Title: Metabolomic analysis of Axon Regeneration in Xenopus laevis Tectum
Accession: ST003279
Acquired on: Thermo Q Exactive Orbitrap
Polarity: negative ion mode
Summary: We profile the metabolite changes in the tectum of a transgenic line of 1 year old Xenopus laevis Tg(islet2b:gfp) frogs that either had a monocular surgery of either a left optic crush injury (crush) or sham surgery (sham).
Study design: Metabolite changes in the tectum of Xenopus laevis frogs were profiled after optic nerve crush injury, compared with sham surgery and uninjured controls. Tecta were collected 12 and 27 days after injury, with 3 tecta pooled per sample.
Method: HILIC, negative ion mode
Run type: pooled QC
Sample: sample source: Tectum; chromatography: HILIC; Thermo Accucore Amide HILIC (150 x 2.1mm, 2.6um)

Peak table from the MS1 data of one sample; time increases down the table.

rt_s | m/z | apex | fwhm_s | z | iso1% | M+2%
580 | 248.9605 | 1.0e4 | 6 | - | - | -
580 | 204.9437 | 8.0e3 | 22 | - | - | -
580 | 127.0002 | 7.6e3 | 8 | - | - | -
580 | 180.8989 | 7.4e3 | 11 | - | - | -
580 | 119.0339 | 6.3e3 | 6 | - | - | -
580 | 242.9435 | 5.5e3 | 6 | - | - | -
580 | 172.9935 | 5.4e3 | 6 | - | - | -
580 | 218.0932 | 5.2e3 | 6 | - | - | -
580 | 226.9658 | 5.0e3 | 6 | - | - | -
580 | 188.9712 | 4.7e3 | 8 | - | - | -
580 | 189.9310 | 4.2e3 | 20 | - | - | -
580 | 235.0836 | 4.1e3 | 6 | - | - | -
580 | 238.9316 | 3.2e3 | 6 | - | - | -
581 | 82.9529 | 5.2e3 | 9 | - | - | -
585 | 993.4556 | 4.3e2 | 11 | - | - | -
586 | 180.9724 | 1.9e4 | 5 | - | - | -
586 | 105.0181 | 1.7e4 | 6 | - | - | -
586 | 132.8668 | 1.1e4 | 8 | - | - | -
586 | 158.9777 | 1.0e4 | 5 | - | - | -
586 | 218.0932 | 5.8e3 | 13 | - | - | -
586 | 170.9435 | 5.3e3 | 20 | - | - | -
586 | 104.9527 | 3.5e3 | 14 | - | - | -
586 | 240.9816 | 2.0e3 | 20 | - | - | -
586 | 294.9537 | 1.5e3 | 14 | - | - | -
586 | 422.2303 | 1.3e3 | 28 | - | - | -
586 | 87.7055 | 7.9e2 | 24 | - | - | -
586 | 205.8393 | 7.7e2 | 22 | - | - | -
588 | 188.9711 | 5.2e3 | 6 | - | - | -
588 | 134.8638 | 5.2e3 | 5 | - | - | -
588 | 84.9499 | 2.3e3 | 20 | - | - | -
588 | 132.9533 | 5.7e2 | 20 | - | - | -
589 | 87.7084 | 7.3e2 | 67 | - | - | -
591 | 180.9724 | 2.1e4 | 6 | 1 | 3 | -
591 | 102.9556 | 1.6e4 | 8 | - | - | -
591 | 82.9529 | 9.8e3 | 6 | - | - | -
591 | 134.8639 | 9.6e3 | 14 | - | - | -
591 | 119.0339 | 8.2e3 | 13 | - | - | -
591 | 104.9527 | 5.6e3 | 6 | - | - | -
591 | 91.0040 | 4.1e3 | 14 | - | - | -
591 | 92.9268 | 3.6e3 | 9 | - | - | -
591 | 94.9238 | 2.7e3 | 14 | - | - | -
591 | 107.9927 | 2.5e3 | 24 | - | - | -
591 | 89.0231 | 2.0e3 | 9 | - | - | -
591 | 172.9406 | 2.0e3 | 9 | - | - | -
591 | 96.9589 | 1.9e3 | 27 | - | - | -
591 | 344.9794 | 1.6e3 | 25 | - | - | -
591 | 75.0075 | 1.6e3 | 19 | - | - | -
591 | 137.0082 | 1.3e3 | 16 | - | - | -
591 | 88.0027 | 1.3e3 | 11 | - | - | -
591 | 96.9864 | 1.3e3 | 17 | - | - | -
591 | 160.9147 | 1.3e3 | 9 | - | - | -
591 | 249.9419 | 7.1e2 | 11 | - | - | -
591 | 90.9791 | 6.0e2 | 17 | - | - | -
591 | 191.9457 | 5.0e2 | 20 | - | - | -
594 | 132.8668 | 1.4e4 | 9 | - | - | -
594 | 190.9279 | 1.3e4 | 9 | - | - | -
594 | 188.9712 | 1.2e4 | 6 | - | - | -
594 | 172.8672 | 1.1e4 | 22 | - | - | -
594 | 127.0002 | 9.6e3 | 6 | - | - | -
594 | 421.2270 | 5.8e3 | 19 | - | - | -
594 | 208.9342 | 5.4e3 | 13 | - | - | -
594 | 316.9481 | 4.1e3 | 20 | - | - | -
594 | 194.9882 | 3.8e3 | 14 | - | - | -
594 | 170.8325 | 3.4e3 | 11 | - | - | -
594 | 146.9377 | 2.6e3 | 11 | - | - | -
594 | 119.9459 | 2.4e3 | 11 | - | - | -
594 | 186.8830 | 2.3e3 | 11 | - | - | -
594 | 105.9593 | 2.2e3 | 31 | - | - | -
594 | 159.9786 | 2.1e3 | 22 | - | - | -
594 | 324.9470 | 1.9e3 | 11 | - | - | -
594 | 178.9423 | 1.9e3 | 11 | - | - | -
594 | 130.9563 | 1.7e3 | 14 | - | - | -
594 | 126.8799 | 1.7e3 | 6 | - | - | -
594 | 215.0325 | 1.5e3 | 6 | - | - | -
594 | 221.0527 | 1.5e3 | 6 | - | - | -
594 | 187.8604 | 1.3e3 | 11 | - | - | -
594 | 159.8443 | 1.0e3 | 9 | - | - | -
594 | 168.8748 | 9.5e2 | 11 | - | - | -
594 | 169.8732 | 9.3e2 | 11 | - | - | -
594 | 218.9595 | 9.2e2 | 9 | - | - | -
594 | 142.9808 | 6.5e2 | 11 | - | - | -
594 | 189.8575 | 5.9e2 | 9 | - | - | -
594 | 174.8273 | 5.5e2 | 11 | - | - | -
594 | 160.9535 | 5.3e2 | 9 | - | - | -
594 | 308.9693 | 4.9e2 | 11 | - | - | -
600 | 87.7069 | 6.5e2 | 11 | - | - | -
603 | 94.9893 | 3.2e3 | 14 | - | - | -
603 | 104.9527 | 2.7e3 | 6 | - | - | -
605 | 190.9280 | 2.2e4 | 5 | - | - | -
605 | 208.0643 | 2.1e4 | 6 | 1 | 11 | 29
605 | 170.8701 | 1.9e4 | 6 | - | - | -
605 | 132.8668 | 1.9e4 | 5 | - | - | -
605 | 188.9712 | 1.8e4 | 6 | - | - | -
605 | 172.8672 | 1.3e4 | 6 | - | - | -
605 | 134.8639 | 1.3e4 | 6 | - | - | -
605 | 242.9435 | 1.1e4 | 9 | - | - | -
605 | 204.9437 | 1.1e4 | 6 | - | - | -
605 | 127.0003 | 1.1e4 | 6 | - | - | -
605 | 164.9265 | 1.0e4 | 6 | - | - | -
605 | 248.9606 | 9.7e3 | 8 | - | - | -
605 | 158.9777 | 9.3e3 | 6 | - | - | -
605 | 128.9586 | 9.2e3 | 6 | - | - | -
605 | 158.8459 | 8.7e3 | 6 | - | - | -
605 | 180.8991 | 7.2e3 | 6 | - | - | -
605 | 119.0339 | 6.8e3 | 8 | - | - | -
605 | 136.8621 | 6.3e3 | 6 | - | - | -
605 | 421.2271 | 6.2e3 | 6 | - | - | -
605 | 256.9594 | 6.1e3 | 6 | - | - | -
605 | 258.9160 | 5.9e3 | 6 | - | - | -
605 | 184.8859 | 4.9e3 | 6 | - | - | -
605 | 170.9436 | 4.5e3 | 6 | - | - | -
605 | 172.9935 | 4.5e3 | 6 | - | - | -
605 | 202.9870 | 4.3e3 | 6 | - | - | -
605 | 232.9146 | 3.8e3 | 6 | - | - | -
605 | 170.8325 | 3.7e3 | 6 | - | - | -
605 | 166.8324 | 3.7e3 | 6 | - | - | -
605 | 235.0836 | 3.7e3 | 11 | - | - | -
605 | 146.9377 | 3.7e3 | 5 | - | - | -
605 | 316.9482 | 3.1e3 | 8 | - | - | -
605 | 196.9465 | 3.0e3 | 6 | - | - | -
605 | 166.9236 | 3.0e3 | 6 | - | - | -
605 | 262.9763 | 2.8e3 | 6 | - | - | -
605 | 178.9423 | 2.8e3 | 6 | - | - | -
605 | 140.9852 | 2.8e3 | 6 | - | - | -
605 | 203.9468 | 2.8e3 | 6 | - | - | -
605 | 168.8356 | 2.8e3 | 8 | - | - | -
605 | 272.9319 | 2.6e3 | 6 | - | - | -
605 | 113.9879 | 2.5e3 | 8 | - | - | -
605 | 129.9748 | 2.5e3 | 6 | - | - | -
605 | 182.8961 | 2.2e3 | 8 | - | - | -
605 | 210.9313 | 2.1e3 | 22 | - | - | -
605 | 148.9489 | 2.1e3 | 5 | - | - | -
605 | 248.8871 | 2.0e3 | 6 | - | - | -
605 | 136.9088 | 2.0e3 | 8 | - | - | -
605 | 257.9191 | 1.9e3 | 8 | - | - | -
605 | 136.8610 | 1.8e3 | 6 | - | - | -
605 | 218.9632 | 1.8e3 | 11 | - | - | -
605 | 179.9021 | 1.6e3 | 8 | - | - | -
605 | 206.9442 | 1.5e3 | 6 | - | - | -
605 | 146.9650 | 1.5e3 | 8 | - | - | -
605 | 154.8977 | 1.5e3 | 6 | - | - | -
605 | 264.9348 | 1.4e3 | 9 | - | - | -
605 | 178.9484 | 1.4e3 | 6 | - | - | -
605 | 265.1482 | 1.3e3 | 6 | - | - | -
605 | 215.0326 | 1.3e3 | 6 | - | - | -
605 | 240.9816 | 1.2e3 | 8 | - | - | -
605 | 114.9888 | 1.2e3 | 20 | - | - | -
605 | 325.1846 | 1.2e3 | 31 | - | - | -
605 | 169.8733 | 1.2e3 | 6 | - | - | -
605 | 118.9297 | 1.2e3 | 6 | - | - | -
605 | 146.9603 | 1.1e3 | 22 | - | - | -
605 | 256.0497 | 9.7e2 | 8 | - | - | -
605 | 121.9430 | 9.3e2 | 5 | - | - | -
605 | 398.9514 | 8.8e2 | 11 | - | - | -
605 | 87.7079 | 7.3e2 | 28 | - | - | -
605 | 68.9944 | 7.1e2 | 38 | - | - | -
605 | 306.9194 | 6.0e2 | 8 | - | - | -
605 | 142.9743 | 5.1e2 | 8 | - | - | -
607 | 212.9789 | 1.7e3 | 6 | - | - | -
607 | 318.9299 | 1.5e3 | 8 | - | - | -
607 | 332.9222 | 1.1e3 | 22 | - | - | -
607 | 162.9816 | 8.4e2 | 36 | - | - | -
607 | 87.7078 | 7.3e2 | 30 | - | - | -
608 | 87.7076 | 7.0e2 | 26 | - | - | -
616 | 82.9528 | 4.7e3 | 6 | - | - | -
619 | 82.9706 | 1.9e4 | 6 | - | - | -
619 | 92.0058 | 1.5e4 | 8 | - | - | -
619 | 93.0067 | 5.1e3 | 13 | - | - | -
619 | 134.8638 | 4.3e3 | 6 | - | - | -
619 | 107.9927 | 2.7e3 | 11 | - | - | -
619 | 94.9238 | 1.7e3 | 9 | - | - | -
619 | 87.7116 | 9.7e2 | 11 | - | - | -
619 | 87.7085 | 6.4e2 | 30 | - | - | -
619 | 182.9880 | 4.2e2 | 16 | - | - | -
622 | 87.7099 | 7.3e2 | 27 | - | - | -
624 | 132.8668 | 1.5e4 | 6 | - | - | -
624 | 164.9265 | 8.3e3 | 17 | - | - | -
624 | 140.9851 | 4.0e3 | 11 | - | - | -
624 | 146.9377 | 2.6e3 | 13 | - | - | -
624 | 226.9658 | 1.8e3 | 14 | - | - | -
624 | 186.8830 | 1.6e3 | 11 | - | - | -
624 | 231.9315 | 6.6e2 | 16 | - | - | -
624 | 87.7091 | 6.4e2 | 13 | - | - | -
629 | 87.7084 | 4.5e2 | 9 | - | - | -
630 | 82.9706 | 2.2e4 | 5 | - | - | -
630 | 92.0058 | 1.6e4 | 6 | - | - | -
630 | 102.9556 | 1.2e4 | 5 | - | - | -
630 | 119.0339 | 9.1e3 | 6 | - | - | -
630 | 82.9529 | 8.9e3 | 8 | - | - | -
630 | 93.0067 | 6.2e3 | 8 | - | - | -
630 | 94.9893 | 4.9e3 | 13 | - | - | -
630 | 92.9268 | 3.2e3 | 6 | - | - | -
630 | 89.0232 | 2.6e3 | 8 | - | - | -
630 | 158.9902 | 2.5e3 | 6 | - | - | -
630 | 344.9793 | 1.8e3 | 8 | - | - | -
630 | 164.9467 | 1.5e3 | 22 | - | - | -
632 | 208.0643 | 2.4e4 | 6 | - | - | -
632 | 170.8701 | 2.1e4 | 5 | - | - | -
632 | 242.9435 | 1.9e4 | 5 | - | - | -
632 | 134.8639 | 1.8e4 | 6 | - | - | -
632 | 127.0002 | 1.6e4 | 5 | - | - | -
632 | 204.9437 | 1.4e4 | 5 | - | - | -
632 | 128.9585 | 1.3e4 | 6 | - | - | -
632 | 172.8672 | 1.3e4 | 5 | - | - | -
632 | 248.9605 | 1.2e4 | 13 | - | - | -
632 | 134.8650 | 1.1e4 | 5 | - | - | -
632 | 180.8990 | 9.8e3 | 5 | - | - | -
632 | 208.9342 | 9.6e3 | 5 | - | - | -
632 | 421.2270 | 9.5e3 | 8 | 1 | 19 | -
632 | 136.8621 | 8.9e3 | 6 | - | - | -
632 | 256.9593 | 8.3e3 | 5 | - | - | -
632 | 158.9777 | 8.3e3 | 6 | - | - | -
632 | 210.0613 | 8.0e3 | 6 | - | - | -
632 | 202.9870 | 6.6e3 | 5 | - | - | -
632 | 189.9310 | 5.9e3 | 5 | - | - | -
632 | 170.9435 | 5.8e3 | 5 | - | - | -
632 | 235.0835 | 5.6e3 | 8 | - | - | -
632 | 166.9236 | 5.4e3 | 11 | - | - | -
632 | 218.0932 | 5.3e3 | 8 | - | - | -
632 | 232.9146 | 4.6e3 | 5 | - | - | -
632 | 316.9481 | 4.1e3 | 13 | - | - | -
632 | 310.9312 | 4.0e3 | 6 | - | - | -
632 | 194.9148 | 4.0e3 | 5 | - | - | -
632 | 194.9882 | 4.0e3 | 6 | - | - | -
632 | 113.9878 | 3.7e3 | 9 | - | - | -
632 | 262.9763 | 3.3e3 | 9 | - | - | -
632 | 196.9465 | 3.3e3 | 8 | - | - | -
632 | 238.9315 | 2.6e3 | 5 | - | - | -
632 | 330.9639 | 2.6e3 | 14 | - | - | -
632 | 182.8961 | 2.6e3 | 5 | - | - | -
632 | 386.9176 | 1.7e3 | 6 | - | - | -
632 | 244.9854 | 1.6e3 | 9 | - | - | -
632 | 206.9442 | 1.6e3 | 5 | - | - | -
632 | 384.9359 | 1.5e3 | 22 | - | - | -
632 | 186.1030 | 1.3e3 | 14 | - | - | -
640 | 188.9712 | 2.0e4 | 6 | - | - | -
640 | 132.8669 | 1.9e4 | 6 | - | - | -
640 | 208.0643 | 1.7e4 | 6 | - | - | -
640 | 180.9724 | 1.6e4 | 6 | - | - | -
640 | 248.9605 | 6.4e3 | 6 | - | - | -
640 | 194.9882 | 2.2e3 | 8 | - | - | -
641 | 87.7176 | 4.8e2 | 14 | - | - | -
643 | 91.0024 | 6.5e3 | 6 | - | - | -
644 | 789.4158 | 5.5e2 | 20 | - | - | -
646 | 105.0182 | 2.1e4 | 5 | - | - | -
646 | 134.8640 | 7.5e3 | 6 | - | - | -
646 | 248.9606 | 6.5e3 | 6 | - | - | -
646 | 158.9902 | 1.6e3 | 16 | - | - | -
646 | 87.7160 | 4.3e2 | 20 | - | - | -
647 | 132.8669 | 2.0e4 | 5 | - | - | -
647 | 208.0644 | 1.9e4 | 5 | - | - | -
647 | 188.9713 | 1.8e4 | 8 | - | - | -
647 | 128.9586 | 9.8e3 | 5 | - | - | -
647 | 119.0339 | 9.3e3 | 5 | - | - | -
647 | 242.9435 | 8.4e3 | 6 | - | - | -
647 | 421.2272 | 8.3e3 | 6 | - | - | -
647 | 164.9265 | 7.1e3 | 6 | - | - | -
647 | 210.0614 | 6.3e3 | 6 | - | - | -
647 | 316.9481 | 2.6e3 | 6 | - | - | -
647 | 113.9878 | 2.3e3 | 14 | - | - | -
651 | 789.3782 | 9.9e2 | 19 | - | - | -
657 | 132.8669 | 1.3e4 | 8 | - | - | -
657 | 134.8640 | 9.8e3 | 9 | - | - | -
658 | 180.9724 | 1.6e4 | 8 | - | - | -
660 | 82.9707 | 1.7e4 | 9 | - | - | -
660 | 208.0644 | 1.4e4 | 8 | - | - | -
660 | 119.0339 | 1.1e4 | 8 | - | - | -
660 | 128.9586 | 7.1e3 | 9 | - | - | -
660 | 134.8638 | 6.9e3 | 5 | - | - | -
660 | 248.9606 | 5.5e3 | 8 | - | - | -
660 | 210.0615 | 4.7e3 | 8 | - | - | -
660 | 218.0933 | 3.7e3 | 9 | - | - | -
660 | 235.0836 | 3.2e3 | 8 | - | - | -
660 | 194.9883 | 2.7e3 | 8 | - | - | -
660 | 789.3563 | 7.6e2 | 13 | - | - | -
660 | 87.7083 | 6.6e2 | 61 | - | - | -
660 | 87.7064 | 5.9e2 | 19 | - | - | -
662 | 132.8669 | 1.6e4 | 5 | - | - | -
662 | 421.2271 | 7.4e3 | 8 | - | - | -
668 | 92.0058 | 1.2e4 | 8 | - | - | -
668 | 134.8638 | 6.9e3 | 6 | - | - | -
668 | 127.0002 | 6.8e3 | 6 | - | - | -
668 | 134.8650 | 4.8e3 | 6 | - | - | -
668 | 107.9927 | 2.3e3 | 9 | - | - | -
669 | 105.9592 | 4.1e3 | 8 | - | - | -
671 | 208.0643 | 1.5e4 | 8 | - | - | -
671 | 119.0339 | 1.0e4 | 9 | - | - | -
671 | 208.9342 | 5.9e3 | 8 | - | - | -
671 | 265.1482 | 2.1e3 | 20 | - | - | -
671 | 160.8390 | 1.6e3 | 14 | - | - | -
671 | 91.8759 | 5.6e2 | 23 | - | - | -
673 | 140.9851 | 4.1e3 | 9 | - | - | -
673 | 316.9481 | 2.7e3 | 20 | - | - | -
673 | 129.9748 | 2.4e3 | 8 | - | - | -
673 | 206.9442 | 1.8e3 | 17 | - | - | -
673 | 310.9314 | 1.3e3 | 27 | - | - | -
673 | 338.9626 | 1.3e3 | 19 | - | - | -
673 | 330.8909 | 1.0e3 | 8 | - | - | -
673 | 221.0528 | 1.0e3 | 17 | - | - | -
673 | 135.0748 | 9.8e2 | 8 | - | - | -
673 | 324.8736 | 7.4e2 | 13 | - | - | -
673 | 135.0288 | 7.3e2 | 8 | - | - | -
673 | 231.9316 | 6.8e2 | 14 | - | - | -
673 | 142.9953 | 5.6e2 | 8 | - | - | -
673 | 260.9166 | 5.2e2 | 13 | - | - | -
673 | 304.9144 | 4.8e2 | 11 | - | - | -
674 | 188.9713 | 2.0e4 | 9 | 1 | 5 | -
674 | 180.9725 | 1.8e4 | 8 | - | - | -
674 | 190.9280 | 1.7e4 | 16 | - | - | -
674 | 170.8702 | 1.7e4 | 16 | - | - | -
674 | 134.8639 | 1.4e4 | 6 | - | - | -
674 | 127.0003 | 1.4e4 | 6 | - | - | -
674 | 204.9437 | 1.3e4 | 16 | - | - | -
674 | 172.8672 | 1.2e4 | 16 | - | - | -
674 | 421.2271 | 1.1e4 | 8 | 1 | 18 | -
674 | 158.8459 | 1.1e4 | 14 | - | - | -
674 | 164.9265 | 8.5e3 | 9 | - | - | -
674 | 128.9586 | 8.1e3 | 5 | - | - | -
674 | 242.9436 | 7.6e3 | 9 | - | - | -
674 | 256.9594 | 5.7e3 | 9 | - | - | -
674 | 186.8830 | 5.3e3 | 8 | - | - | -
674 | 258.9161 | 4.7e3 | 16 | - | - | -
674 | 202.9870 | 4.5e3 | 16 | - | - | -
674 | 189.9310 | 4.5e3 | 16 | - | - | -
674 | 158.9778 | 4.2e3 | 24 | 1 | 12 | 18
674 | 146.9377 | 3.6e3 | 17 | - | - | -
674 | 178.9424 | 3.5e3 | 16 | - | - | -
674 | 194.9149 | 3.5e3 | 20 | - | - | -
674 | 262.9764 | 3.4e3 | 9 | - | - | -
674 | 126.8800 | 3.4e3 | 14 | - | - | -
674 | 218.9596 | 2.9e3 | 25 | 1 | 15 | 30
674 | 203.9468 | 2.8e3 | 25 | - | - | -
674 | 172.9935 | 2.7e3 | 16 | 1 | 17 | -
674 | 196.9466 | 2.6e3 | 19 | - | - | -
674 | 218.9632 | 2.5e3 | 22 | - | - | -
674 | 182.8962 | 2.3e3 | 30 | - | - | -
674 | 248.8871 | 2.0e3 | 17 | - | - | -
674 | 324.9470 | 1.8e3 | 24 | - | - | -
674 | 136.9089 | 1.6e3 | 22 | - | - | -
674 | 326.9040 | 1.6e3 | 11 | - | - | -
674 | 264.9347 | 1.5e3 | 25 | - | - | -
674 | 215.0326 | 1.5e3 | 19 | - | - | -
674 | 330.9641 | 1.5e3 | 19 | - | - | -
674 | 246.9305 | 1.4e3 | 16 | - | - | -
674 | 325.1847 | 1.4e3 | 13 | - | - | -
674 | 332.9457 | 1.3e3 | 25 | - | - | -
674 | 286.9476 | 1.3e3 | 17 | - | - | -
674 | 318.9301 | 1.3e3 | 14 | - | - | -
674 | 257.9192 | 1.3e3 | 25 | - | - | -
674 | 142.9743 | 1.1e3 | 24 | - | - | -
674 | 240.9816 | 1.1e3 | 22 | - | - | -
674 | 168.8748 | 1.1e3 | 25 | - | - | -
674 | 146.9603 | 1.1e3 | 25 | - | - | -
674 | 332.9224 | 9.4e2 | 11 | - | - | -
674 | 193.9179 | 9.0e2 | 25 | - | - | -
674 | 202.9485 | 8.2e2 | 17 | - | - | -
674 | 87.7069 | 7.8e2 | 27 | - | - | -
674 | 320.8867 | 7.6e2 | 14 | - | - | -
674 | 87.7074 | 7.1e2 | 25 | - | - | -
674 | 408.9075 | 7.1e2 | 25 | - | - | -
674 | 208.9396 | 6.8e2 | 25 | - | - | -
674 | 187.0094 | 6.7e2 | 17 | - | - | -
674 | 400.9332 | 6.5e2 | 20 | - | - | -
674 | 230.8998 | 6.3e2 | 8 | - | - | -
674 | 402.8901 | 6.3e2 | 12 | - | - | -
674 | 338.8893 | 5.4e2 | 11 | - | - | -
674 | 119.9750 | 5.2e2 | 11 | - | - | -
674 | 178.8644 | 5.1e2 | 12 | - | - | -
676 | 272.9319 | 2.2e3 | 25 | - | - | -
676 | 128.8771 | 2.1e3 | 11 | - | - | -
676 | 160.9535 | 1.8e3 | 25 | - | - | -
676 | 171.8704 | 1.5e3 | 12 | - | - | -
676 | 311.1691 | 1.3e3 | 14 | - | - | -
676 | 164.9468 | 9.7e2 | 25 | - | - | -
676 | 222.8858 | 8.7e2 | 20 | - | - | -
676 | 129.0547 | 8.5e2 | 25 | - | - | -
676 | 196.0723 | 8.0e2 | 14 | - | - | -
676 | 217.9626 | 7.5e2 | 25 | - | - | -
676 | 249.9420 | 7.2e2 | 20 | - | - | -
676 | 178.0715 | 7.1e2 | 22 | - | - | -
676 | 145.9408 | 6.8e2 | 14 | - | - | -
676 | 416.9058 | 6.7e2 | 11 | - | - | -
676 | 209.0041 | 6.6e2 | 25 | - | - | -
676 | 118.9685 | 6.2e2 | 11 | - | - | -
676 | 157.0111 | 5.9e2 | 25 | - | - | -
676 | 250.8843 | 5.7e2 | 14 | - | - | -
676 | 392.9347 | 5.4e2 | 15 | - | - | -
676 | 406.9502 | 5.2e2 | 12 | - | - | -
676 | 195.0506 | 5.0e2 | 11 | - | - | -
676 | 183.8890 | 4.9e2 | 20 | - | - | -
676 | 276.9921 | 4.9e2 | 9 | - | - | -
679 | 114.9888 | 1.2e3 | 28 | - | - | -
679 | 271.9350 | 9.8e2 | 19 | - | - | -
679 | 348.9181 | 8.0e2 | 25 | - | - | -
679 | 316.8751 | 7.4e2 | 14 | - | - | -
679 | 188.8801 | 6.8e2 | 19 | - | - | -
679 | 789.3875 | 6.8e2 | 11 | - | - | -
679 | 176.9597 | 4.7e2 | 14 | - | - | -
680 | 188.9712 | 1.6e4 | 5 | - | - | -
680 | 208.9343 | 1.0e4 | 6 | - | - | -
